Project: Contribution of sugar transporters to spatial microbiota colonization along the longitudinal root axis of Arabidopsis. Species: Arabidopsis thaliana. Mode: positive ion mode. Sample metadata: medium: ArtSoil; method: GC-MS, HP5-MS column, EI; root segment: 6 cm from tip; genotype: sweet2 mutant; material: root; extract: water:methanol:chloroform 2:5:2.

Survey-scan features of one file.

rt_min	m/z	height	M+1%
9.90	144.0	2.8e3	-
9.90	70.0	2.7e3	-
9.90	177.0	2.4e3	-
9.90	223.0	2.2e3	-
9.90	232.0	2.1e3	-
9.90	87.0	6.9e3	-
9.90	85.1	6.0e3	-
9.90	99.1	3.1e3	-
9.90	98.0	2.5e3	-
9.90	113.0	2.4e3	-
9.90	112.0	2.3e3	-
9.91	71.1	7.0e3	-
9.91	83.0	3.5e3	-
9.91	173.0	2.5e3	-
9.91	97.0	2.9e3	-
9.91	228.1	6.4e3	22
9.91	89.0	3.8e3	-
9.91	157.0	3.3e3	-
9.94	142.1	4.2e3	-
9.95	174.1	4.3e3	21
9.95	242.1	3.1e3	27
9.98	337.1	4.2e3	26
9.98	238.0	2.1e3	-
9.98	156.1	3.5e3	-
9.98	181.1	3.0e3	-
9.98	153.0	2.2e3	-
9.99	283.1	7.4e3	26
9.99	261.1	9.0e3	28
9.99	158.0	5.9e3	-
9.99	133.0	3.9e3	-
9.99	186.0	2.6e3	-
9.99	205.0	2.5e3	-
9.99	116.0	2.3e3	-
9.99	355.1	1.2e4	-
9.99	267.0	1.2e4	30
9.99	443.2	6.3e3	43
9.99	356.0	4.8e3	-
9.99	191.0	4.2e3	23
9.99	357.0	2.9e3	31
9.99	97.0	2.7e3	-
9.99	204.0	2.7e3	-
9.99	233.0	2.4e3	-
9.99	445.1	2.1e3	34
10.00	239.1	6.2e3	23
10.00	254.1	4.8e3	26
10.01	146.1	3.5e3	-
10.01	305.1	2.4e3	25
10.03	72.1	1.0e4	-
10.03	114.1	6.9e3	-
10.03	95.0	2.1e3	-
10.04	145.1	1.2e4	-
10.04	111.1	5.5e3	-
10.04	128.1	5.0e3	-
10.04	219.1	2.2e3	-
10.04	303.1	2.2e3	25
10.04	103.0	3.8e3	-
10.05	243.0	2.2e3	-
10.06	181.0	2.6e3	-
10.06	337.0	2.2e3	26
10.06	139.0	2.4e3	-
10.07	220.1	1.2e4	22
10.07	102.0	2.2e3	-
10.07	154.1	4.6e3	-
10.08	129.0	6.4e3	-
10.08	143.0	5.2e3	-
10.08	141.0	4.2e3	-
10.08	159.1	3.8e3	-
10.08	104.0	3.0e3	-
10.11	256.0	2.2e3	-
10.14	143.1	3.2e3	-
10.15	229.0	2.9e3	-
10.15	219.1	2.2e3	-
10.17	114.1	5.0e3	-
10.20	373.1	1.8e4	34
10.20	299.0	2.2e3	30
10.21	129.0	2.8e3	-
10.21	185.1	2.1e3	-
10.22	117.0	8.2e3	-
10.22	116.1	7.6e3	-
10.22	234.0	2.2e3	18
10.22	245.0	3.8e3	24
10.22	146.1	2.2e3	-
10.24	102.1	3.4e3	-
10.24	218.1	2.2e3	-
10.26	228.0	3.6e3	21
10.29	86.0	2.2e3	-
10.29	175.0	2.2e3	-
10.29	174.1	9.2e3	-
10.29	248.1	8.1e3	-
10.29	290.1	2.9e3	-
10.29	249.1	2.4e3	-
10.29	100.0	2.3e3	-
10.32	185.1	2.6e3	-
10.33	257.0	2.1e3	-
10.33	129.0	2.3e3	-
10.39	129.1	2.9e3	-
10.39	70.0	2.9e3	-
10.40	205.0	2.4e3	-
10.40	201.1	3.4e3	-
10.43	257.1	4.1e3	-
10.44	142.0	4.0e3	-
10.46	174.1	6.1e3	22
10.48	209.0	2.5e3	18
10.49	156.0	2.6e3	-
10.51	229.1	8.3e3	20
10.51	132.0	2.9e3	-
10.51	129.0	2.7e3	-
10.52	117.0	6.5e3	-
10.54	218.1	2.8e3	-
10.54	142.0	3.0e3	-
10.57	70.0	2.3e3	-
10.57	224.0	9.7e3	16
10.57	283.1	6.2e3	30
10.57	157.0	5.5e3	12
10.57	337.1	3.6e3	25
10.57	352.1	2.4e3	33
10.58	129.0	6.6e3	-
10.60	252.0	2.3e3	-
10.60	115.0	2.9e3	-
10.60	209.0	2.4e3	25
10.60	100.0	2.1e3	-
10.60	128.0	5.4e3	-
10.60	141.1	2.7e3	-
10.61	243.1	3.2e3	29
10.63	146.1	2.3e3	-
10.64	350.1	7.6e3	38
10.66	142.0	4.0e3	-
10.66	144.0	3.9e3	-
10.66	117.0	3.6e3	-
10.66	160.0	2.5e3	-
10.72	255.1	7.4e3	23
10.72	211.0	3.5e3	17
10.72	70.1	4.3e3	-
10.72	210.9	3.3e3	17
10.72	269.0	3.0e3	-
10.73	299.0	3.5e3	32
10.73	281.0	2.3e3	-
10.77	144.0	2.3e3	-
10.77	173.1	8.0e3	22
10.77	128.0	2.5e3	-
10.77	202.0	2.4e3	-
10.77	103.0	1.0e4	-
10.77	172.0	6.4e3	-
10.77	133.0	6.2e3	-
10.77	191.0	5.1e3	23
10.77	139.0	4.5e3	-
10.77	117.0	3.7e3	-
10.77	262.1	3.0e3	29
10.77	89.0	2.5e3	-
10.77	142.0	2.2e3	-
10.78	229.1	3.6e3	-
10.78	201.0	2.1e3	-
10.79	179.0	4.5e3	23
10.79	211.0	4.3e3	25
10.79	253.0	2.4e3	29
10.82	142.0	5.9e3	-
10.82	206.0	5.6e3	-
10.82	100.0	4.5e3	-
10.82	283.1	3.2e3	30
10.82	337.0	2.2e3	25
10.83	243.0	2.5e3	-
10.87	103.0	9.2e3	15
10.87	262.1	7.4e3	-
10.87	172.1	4.4e3	-
10.88	173.0	6.5e3	-
10.88	89.0	3.4e3	-
10.89	267.0	3.2e3	-
10.89	221.1	1.8e4	26
10.89	385.0	5.2e3	41
10.89	326.0	3.6e3	-
10.89	205.0	3.0e3	-
10.90	505.2	1.3e4	41
10.90	207.0	1.1e4	21
10.90	325.0	8.8e3	-
10.90	401.0	7.4e3	26
10.90	383.0	7.3e3	38
10.90	248.9	3.3e3	29
10.90	250.9	3.1e3	22
10.90	285.0	2.4e3	23
10.90	85.1	3.1e3	-
10.90	271.1	7.1e3	23
10.91	98.0	5.1e3	-
10.91	200.0	2.9e3	-
10.91	70.0	2.9e3	-
10.92	71.1	3.9e3	-
10.92	264.1	3.6e3	-
10.92	265.1	1.5e4	24
10.92	101.0	1.4e4	-
10.92	217.1	1.3e4	24
10.92	117.0	1.2e4	-
10.92	171.0	1.2e4	-
10.92	143.0	7.0e3	19
10.92	116.0	3.1e3	-
10.92	203.0	2.7e3	-
10.92	132.0	2.4e3	-
10.92	173.0	2.1e3	-
10.93	307.1	1.5e4	32
10.93	263.1	1.1e4	-
10.93	131.0	1.1e4	-
10.93	306.1	7.9e3	-
10.93	72.1	7.0e3	-
10.93	319.1	6.5e3	29
10.93	305.1	4.3e3	-
10.93	135.0	4.2e3	-
10.93	163.0	3.3e3	19
10.93	204.0	2.5e3	-
10.93	119.0	2.4e3	-
10.93	99.0	2.3e3	-
10.93	102.0	2.3e3	-
10.93	115.0	2.1e3	-
10.93	118.0	2.3e3	-
10.93	155.0	2.2e3	-
10.94	84.0	2.9e3	-
10.94	125.0	2.8e3	-
10.95	209.0	3.0e3	-
10.96	129.0	3.5e3	-
10.96	243.1	2.5e3	-
10.99	109.1	2.2e3	-
10.99	67.0	2.2e3	-
10.99	99.1	6.6e3	-
10.99	97.1	5.7e3	-
11.00	123.1	3.5e3	-
11.02	174.1	1.6e4	-
11.02	175.1	3.7e3	-
11.02	146.0	4.0e3	-
11.02	86.0	2.8e3	-
11.02	200.0	2.5e3	-
11.03	101.0	8.1e3	-
11.03	103.0	7.9e3	-
11.03	161.1	6.9e3	-
11.03	145.0	2.4e3	-
11.03	102.0	2.3e3	-
11.03	128.0	1.5e4	-
11.03	129.0	4.8e3	-
11.03	201.0	4.6e3	24
11.03	83.0	2.9e3	-
11.03	88.0	2.9e3	-
11.03	111.0	7.8e3	16
11.03	141.1	5.2e3	-
11.03	172.0	3.7e3	-
11.03	275.1	3.5e3	26
11.03	185.0	2.9e3	-
11.03	142.0	2.6e3	-
11.03	217.1	2.0e3	-
11.04	159.0	2.5e3	-
11.04	143.0	2.5e3	-
11.04	227.1	2.4e3	-
11.06	221.1	9.0e3	25
11.06	355.0	2.9e3	35
11.06	517.2	2.3e3	-
11.06	341.0	4.2e3	-
11.09	154.0	2.8e3	-
11.10	67.0	2.6e3	-
11.11	111.1	1.7e4	14
11.11	126.1	4.2e3	-
11.11	116.0	3.9e3	-
11.11	127.1	1.6e4	17
11.11	129.0	1.4e4	-
11.11	109.1	1.1e4	-
11.11	72.1	7.7e3	-
11.11	96.1	7.5e3	-
11.11	201.1	7.1e3	19
11.11	113.1	7.0e3	16
11.11	173.1	6.3e3	-
11.11	70.0	4.9e3	-
11.11	95.1	4.8e3	-
11.11	87.1	4.4e3	-
11.11	71.1	4.2e3	-
11.11	61.0	3.4e3	-
11.11	185.0	3.4e3	-
11.11	172.1	3.0e3	-
11.11	82.0	2.4e3	-
11.11	81.1	2.4e3	-
11.11	229.1	1.2e4	21
11.11	132.0	7.1e3	-
11.11	121.1	6.1e3	17
11.11	214.1	5.5e3	-
11.11	137.1	2.9e3	-
11.11	101.0	2.7e3	-
11.11	89.0	2.2e3	-
11.12	171.1	2.5e3	-
11.12	93.0	2.3e3	-
11.13	191.1	5.0e3	23
11.15	142.1	7.8e3	-
11.15	115.0	3.6e3	-
11.15	146.1	3.5e3	-
11.15	102.0	2.8e3	-
11.15	86.0	2.4e3	-
11.15	268.0	2.7e3	-
11.15	289.1	2.5e3	-
11.16	267.0	4.8e3	-
11.16	349.1	2.6e3	25
11.16	369.1	2.2e3	40
11.17	217.1	4.1e3	-
11.17	205.1	2.7e3	-
11.18	341.0	2.7e3	29
11.18	221.1	5.7e3	-
11.20	114.0	2.4e3	-
11.23	293.1	6.1e3	24
11.23	129.0	4.2e3	-
11.23	250.1	2.9e3	-
11.23	317.1	2.3e3	-
11.23	348.1	4.1e3	-
11.23	160.0	2.5e3	-
11.24	219.1	1.3e4	-
11.24	220.1	4.8e3	-
11.24	221.0	2.7e3	-
11.24	163.1	4.2e3	-
11.24	132.0	3.8e3	-
11.24	349.1	3.4e3	34
11.25	117.0	1.2e4	-
11.25	306.1	8.7e3	35
11.25	216.1	7.4e3	-
11.25	189.1	5.9e3	-
11.25	292.1	5.1e3	-
11.25	142.0	4.5e3	-
11.25	70.0	4.2e3	-
11.25	172.0	3.5e3	-
11.25	244.0	3.0e3	-
11.25	205.0	2.4e3	-
11.25	119.0	2.2e3	-
11.25	133.0	1.2e4	-
11.25	334.1	4.9e3	30
11.25	115.0	3.4e3	-
11.25	190.1	3.3e3	-
11.25	245.0	3.2e3	-
11.25	118.0	2.5e3	-
11.26	66.0	5.0e3	-
11.26	72.1	7.5e3	-
11.26	214.0	4.0e3	-
11.26	99.0	2.1e3	-
11.27	121.5	9.3e3	-
11.27	140.0	7.0e3	-
11.27	86.0	3.3e3	-
11.27	93.5	2.7e3	-
11.27	154.0	4.8e3	-
11.27	228.1	3.4e3	-
11.27	112.0	3.0e3	-
11.27	141.0	2.9e3	-
11.27	67.0	2.7e3	-
11.27	273.1	3.0e3	-
11.27	83.0	2.9e3	-
11.27	82.1	2.2e3	-
11.28	61.0	5.5e3	-
11.28	237.1	3.6e3	-
11.28	171.0	3.0e3	-
11.28	85.0	2.9e3	-
11.28	283.1	2.6e3	23
11.28	96.1	5.4e3	-
11.28	173.1	2.1e3	-
11.28	186.0	5.8e3	-
11.28	276.1	5.7e3	27
11.32	232.1	4.7e3	24
11.32	116.0	3.7e3	-
11.32	102.0	3.2e3	-
11.33	246.1	1.9e4	-
11.33	100.0	1.7e4	-
11.33	143.0	1.7e4	-
11.33	130.0	1.4e4	-
11.33	172.1	1.3e4	-
11.33	142.1	1.3e4	-
11.33	133.0	1.2e4	-
11.33	146.1	7.4e3	-
11.33	117.0	6.4e3	-
11.33	144.8	6.3e3	-
11.33	144.2	6.0e3	-
11.33	221.0	5.9e3	22
11.33	247.1	5.6e3	-
11.33	217.1	5.3e3	-
11.33	114.0	4.4e3	-
11.33	140.1	4.1e3	-
11.33	132.0	3.8e3	-
11.33	128.0	2.6e3	-
11.33	248.1	2.5e3	-
11.33	219.1	2.4e3	-
11.33	218.0	2.2e3	-
11.33	112.0	2.2e3	-
11.33	355.0	2.1e3	29
11.33	214.1	5.0e3	-
11.33	101.0	3.6e3	-
11.33	68.0	3.0e3	-
11.34	71.0	2.1e3	-
11.36	299.0	4.1e3	24
11.37	144.1	9.8e3	-
11.38	145.0	2.7e3	-
11.38	252.0	3.7e3	-
11.38	96.1	3.5e3	-
11.38	158.0	3.5e3	-
11.38	185.0	2.5e3	-
11.39	159.1	1.8e4	16
11.39	157.0	1.6e4	-
11.39	83.1	1.6e4	-
11.39	139.1	1.0e4	16
11.39	109.1	7.7e3	-
11.39	129.0	3.6e3	-
11.39	85.1	3.3e3	-
11.39	245.1	1.7e4	23
11.39	231.1	1.7e4	23
11.39	213.1	1.6e4	18
11.39	111.1	1.3e4	14
